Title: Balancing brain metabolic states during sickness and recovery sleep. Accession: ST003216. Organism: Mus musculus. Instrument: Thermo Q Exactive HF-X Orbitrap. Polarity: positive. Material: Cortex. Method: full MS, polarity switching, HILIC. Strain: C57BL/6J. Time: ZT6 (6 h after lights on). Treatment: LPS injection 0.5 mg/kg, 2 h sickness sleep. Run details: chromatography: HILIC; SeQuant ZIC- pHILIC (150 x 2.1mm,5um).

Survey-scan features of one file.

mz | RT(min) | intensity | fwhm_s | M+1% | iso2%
88.0755 | 10.79 | 8.4e6 | 6 | - | -
280.9930 | 10.85 | 9.2e6 | 21 | - | -
176.9895 | 10.85 | 7.4e6 | 13 | - | -
193.9974 | 10.87 | 4.1e8 | 20 | 1 | 1
528.8978 | 10.87 | 7.9e7 | 12 | 4 | 3
158.9604 | 10.87 | 2.9e7 | 18 | 1 | -
369.9607 | 10.87 | 9.7e6 | 12 | - | -
880.8247 | 10.87 | 7.5e6 | 13 | - | -
176.9744 | 10.87 | 7.2e6 | 17 | 8 | -
352.9341 | 10.89 | 5.4e8 | 13 | 2 | 2
217.9973 | 10.89 | 6.0e7 | 20 | 3 | 1
704.8611 | 10.89 | 2.0e7 | 12 | 6 | 5
199.9868 | 10.89 | 1.8e7 | 16 | 3 | -
176.9708 | 10.91 | 1.0e9 | 19 | 1 | 1
98.9840 | 10.91 | 1.0e7 | 8 | - | -
307.0823 | 10.96 | 6.0e6 | 7 | 21 | -
149.0231 | 11.07 | 8.1e6 | 6 | - | -
104.1067 | 11.17 | 1.9e7 | 3 | - | -
88.0755 | 11.17 | 8.8e6 | 18 | - | -
149.0230 | 11.17 | 8.4e6 | 18 | - | -
104.1066 | 11.22 | 8.8e7 | 4 | 4 | -
114.0911 | 11.24 | 1.0e7 | 22 | - | -
88.0754 | 11.28 | 8.4e6 | 9 | - | -
104.1067 | 11.30 | 2.8e8 | 6 | - | -
88.0755 | 11.33 | 8.7e6 | 7 | - | -
104.1067 | 11.35 | 3.0e8 | 7 | 0 | -
105.1100 | 11.35 | 1.8e7 | 11 | 2 | -
210.0604 | 11.43 | 1.5e7 | 9 | 7 | 1
193.9974 | 11.54 | 1.1e8 | 65 | - | -
212.0946 | 11.54 | 6.1e7 | 190 | - | -
114.0911 | 11.56 | 1.2e7 | 46 | - | -
88.0755 | 11.56 | 1.1e7 | 22 | - | -
118.0860 | 11.56 | 7.9e6 | 21 | - | -
104.0704 | 11.56 | 7.6e6 | 25 | - | -
158.9604 | 11.59 | 6.3e6 | 75 | - | -
464.0801 | 11.72 | 1.1e7 | 9 | 14 | 3
88.0755 | 11.80 | 8.6e6 | 4 | - | -
88.0755 | 11.89 | 9.0e6 | 7 | - | -
118.0860 | 12.04 | 7.3e6 | 31 | - | -
88.0755 | 12.17 | 9.3e6 | 6 | - | -
189.1594 | 12.23 | 2.8e7 | 11 | 9 | 1
88.0755 | 12.25 | 9.2e6 | 18 | - | -
118.0860 | 12.41 | 7.3e6 | 12 | - | -
114.0911 | 12.51 | 1.0e7 | 11 | - | -
104.0704 | 12.64 | 7.3e6 | 9 | - | -
114.0911 | 12.66 | 1.1e7 | 15 | - | -
88.0755 | 12.66 | 1.1e7 | 20 | - | -
118.0860 | 12.66 | 7.8e6 | 19 | - | -
246.1806 | 12.88 | 7.2e6 | 11 | 11 | -
161.1281 | 12.90 | 6.2e6 | 8 | 7 | -
114.0911 | 12.96 | 1.1e7 | 11 | - | -
149.0230 | 12.96 | 9.6e6 | 346 | - | -
104.0703 | 12.96 | 5.9e6 | 19 | - | -
176.9708 | 12.98 | 1.3e8 | 27 | - | -
193.9974 | 12.98 | 5.0e7 | 110 | - | -
88.0755 | 12.98 | 9.5e6 | 25 | - | -
118.0860 | 12.98 | 7.9e6 | 12 | - | -
217.9973 | 13.03 | 8.9e6 | 27 | - | -
114.0911 | 13.05 | 1.1e7 | 15 | - | -
114.0911 | 13.33 | 1.0e7 | 10 | - | -
88.0755 | 13.33 | 9.4e6 | 6 | - | -
147.1125 | 13.52 | 9.2e6 | 12 | 7 | -
104.0703 | 13.52 | 6.0e6 | 35 | - | -
88.0755 | 13.63 | 9.2e6 | 16 | - | -
114.0911 | 13.67 | 1.1e7 | 17 | - | -
118.0860 | 13.67 | 8.0e6 | 40 | - | -
217.9973 | 13.69 | 7.3e6 | 40 | - | -
257.9321 | 13.72 | 9.8e6 | 10 | - | -
337.8982 | 13.84 | 1.0e7 | 10 | - | -
88.0755 | 13.86 | 9.3e6 | 19 | - | -
114.0911 | 13.87 | 1.0e7 | 25 | - | -
175.1187 | 13.97 | 3.3e7 | 11 | 6 | -
185.1268 | 13.97 | 2.7e7 | 12 | 1 | -
114.0911 | 14.10 | 1.0e7 | 20 | - | -
118.0859 | 14.10 | 6.8e6 | 4 | - | -
118.0860 | 14.23 | 7.1e6 | 38 | - | -
217.9973 | 14.40 | 6.5e6 | 88 | - | -
88.0755 | 14.47 | 8.8e6 | 6 | - | -
114.0911 | 14.49 | 9.9e6 | 16 | - | -
88.0755 | 14.57 | 8.3e6 | 4 | - | -
114.0911 | 14.66 | 9.1e6 | 9 | - | -
88.0755 | 14.72 | 8.2e6 | 9 | - | -
88.0755 | 14.79 | 7.8e6 | 6 | - | -
118.0859 | 14.79 | 6.5e6 | 7 | - | -
212.0946 | 14.81 | 5.1e7 | 69 | - | -
88.0755 | 14.87 | 8.5e6 | 8 | - | -
88.0755 | 14.98 | 8.0e6 | 10 | - | -
118.0860 | 15.04 | 7.0e6 | 17 | - | -
114.0911 | 15.09 | 8.8e6 | 6 | - | -
88.0754 | 15.20 | 8.0e6 | 13 | - | -
118.0859 | 15.32 | 6.9e6 | 19 | - | -
88.0755 | 15.43 | 7.7e6 | 3 | - | -
88.0755 | 15.49 | 8.0e6 | 8 | - | -
114.0911 | 15.54 | 9.3e6 | 10 | - | -
88.0755 | 15.65 | 7.6e6 | 5 | - | -
114.0911 | 15.67 | 9.1e6 | 8 | - | -
114.0911 | 15.75 | 8.8e6 | 7 | - | -
374.9160 | 15.75 | 8.2e6 | 9 | 2 | 2
118.0860 | 15.75 | 7.3e6 | 25 | - | -
198.9527 | 15.79 | 2.1e7 | 29 | 1 | -
396.8979 | 15.79 | 6.6e6 | 7 | 2 | 2
128.9531 | 15.80 | 6.8e6 | 3 | - | -
114.0911 | 15.84 | 9.2e6 | 41 | - | -
128.9532 | 15.88 | 5.0e7 | 5 | - | -
88.0755 | 15.97 | 7.8e6 | 18 | - | -
128.9532 | 15.99 | 1.3e8 | 11 | 1 | 1
168.9456 | 15.99 | 2.3e7 | 11 | 1 | 1
274.9095 | 15.99 | 1.6e7 | 11 | 2 | 2
220.9346 | 15.99 | 1.1e7 | 20 | - | -
234.9172 | 16.01 | 2.1e7 | 11 | 2 | 1
340.8810 | 16.01 | 1.0e7 | 12 | 3 | 2
242.9164 | 16.01 | 7.8e6 | 19 | - | -
144.9272 | 16.09 | 2.1e7 | 4 | - | -
118.0860 | 16.12 | 6.7e6 | 29 | - | -
78.9555 | 16.16 | 8.0e6 | 8 | - | -
94.9294 | 16.20 | 2.9e7 | 3 | - | -
160.9010 | 16.20 | 2.5e7 | 9 | 1 | 14
94.9294 | 16.24 | 5.4e7 | 7 | - | -
176.8750 | 16.27 | 6.7e7 | 11 | 1 | 22
96.9275 | 16.27 | 9.3e6 | 12 | - | -
138.9192 | 16.27 | 6.4e6 | 12 | - | -
250.0504 | 16.29 | 8.2e6 | 23 | 7 | 5
88.0755 | 16.29 | 7.0e6 | 14 | - | -
252.8823 | 16.31 | 7.6e6 | 24 | - | -
314.7865 | 16.31 | 6.3e6 | 11 | 2 | 31
94.9294 | 16.33 | 4.3e7 | 7 | - | -
94.9294 | 16.35 | 5.5e7 | 10 | - | -
214.9266 | 16.54 | 1.2e7 | 38 | 1 | 6
198.9527 | 16.78 | 1.0e7 | 124 | - | -
114.0911 | 16.82 | 8.7e6 | 6 | - | -
88.0755 | 16.82 | 7.7e6 | 12 | - | -
88.0755 | 17.08 | 7.0e6 | 8 | - | -
88.0754 | 17.14 | 7.4e6 | 3 | - | -
114.0911 | 17.16 | 8.5e6 | 15 | - | -
114.0911 | 17.42 | 8.5e6 | 17 | - | -
176.9708 | 17.57 | 7.9e7 | 156 | - | -
114.0911 | 17.59 | 8.4e6 | 19 | - | -
193.9974 | 17.78 | 3.3e7 | 127 | - | -
88.0755 | 17.78 | 7.4e6 | 8 | - | -
528.8977 | 17.81 | 7.5e6 | 139 | - | -
371.1001 | 17.87 | 7.2e6 | 165 | - | -
88.0755 | 17.91 | 7.5e6 | 12 | - | -
114.0911 | 18.04 | 8.3e6 | 20 | - | -
118.0859 | 18.06 | 6.2e6 | 14 | - | -
352.9341 | 18.11 | 4.2e7 | 144 | - | -
114.0911 | 18.25 | 8.3e6 | 15 | - | -
88.0755 | 18.30 | 7.1e6 | 18 | - | -
118.0860 | 18.34 | 6.6e6 | 24 | - | -
88.0755 | 18.45 | 7.3e6 | 6 | - | -
114.0911 | 18.53 | 9.5e6 | 8 | - | -
88.0755 | 18.53 | 9.1e6 | 9 | - | -
212.0946 | 18.58 | 5.6e7 | 168 | 7 | 5
114.0911 | 18.75 | 8.2e6 | 17 | - | -
193.9974 | 18.79 | 3.1e7 | 32 | - | -
118.0860 | 18.79 | 6.0e6 | 12 | - | -
88.0755 | 18.92 | 7.7e6 | 20 | - | -
130.0496 | 18.92 | 7.4e6 | 6 | - | -
114.0911 | 18.96 | 8.4e6 | 12 | - | -
130.0496 | 19.03 | 8.0e6 | 7 | 5 | -
176.0551 | 19.05 | 6.2e6 | 15 | 6 | -
88.0754 | 19.22 | 7.4e6 | 10 | - | -
149.0231 | 19.26 | 1.0e7 | 33 | - | -
516.4246 | 19.28 | 7.0e6 | 11 | 29 | 5
338.3407 | 19.30 | 7.4e6 | 10 | 21 | 2
114.0660 | 19.32 | 6.3e6 | 41 | - | -
114.0911 | 19.36 | 8.8e6 | 23 | - | -
114.0911 | 19.59 | 8.6e6 | 15 | - | -
114.0660 | 19.80 | 6.0e6 | 17 | - | -
114.0911 | 19.91 | 8.5e6 | 9 | - | -
88.0755 | 20.01 | 7.0e6 | 14 | - | -
212.0947 | 20.06 | 9.2e6 | 19 | - | -
114.0911 | 20.06 | 9.0e6 | 15 | - | -
88.0755 | 20.16 | 7.6e6 | 10 | - | -
88.0755 | 20.41 | 7.0e6 | 9 | - | -
212.0947 | 20.43 | 8.0e6 | 17 | - | -
114.0911 | 20.44 | 8.8e6 | 17 | - | -
88.0755 | 20.44 | 7.2e6 | 6 | - | -
114.0660 | 20.46 | 6.7e6 | 25 | - | -
114.0911 | 20.60 | 8.8e6 | 6 | - | -
128.1067 | 20.60 | 8.7e6 | 32 | - | -
88.0755 | 20.62 | 7.5e6 | 11 | - | -
124.0867 | 20.62 | 6.7e6 | 10 | - | -
114.0911 | 20.71 | 9.0e6 | 10 | - | -
212.0946 | 20.75 | 7.8e6 | 8 | - | -
128.1068 | 20.79 | 7.6e6 | 7 | - | -
212.0946 | 20.83 | 8.3e6 | 11 | - | -
114.0660 | 20.83 | 7.0e6 | 15 | - | -
88.0755 | 20.85 | 7.6e6 | 17 | - | -
114.0911 | 20.90 | 9.4e6 | 6 | - | -
128.1067 | 20.90 | 8.3e6 | 9 | - | -
128.1067 | 20.94 | 8.4e6 | 6 | - | -
124.0867 | 21.04 | 8.1e6 | 6 | - | -
114.0911 | 21.11 | 9.4e6 | 7 | - | -
128.1068 | 21.11 | 9.1e6 | 7 | - | -
212.0947 | 21.11 | 8.9e6 | 10 | - | -
128.1067 | 21.19 | 9.0e6 | 11 | - | -
114.0660 | 21.19 | 6.5e6 | 35 | - | -
88.0755 | 21.23 | 7.8e6 | 10 | - | -
114.0911 | 21.28 | 9.4e6 | 15 | - | -
124.0868 | 21.32 | 8.2e6 | 10 | - | -
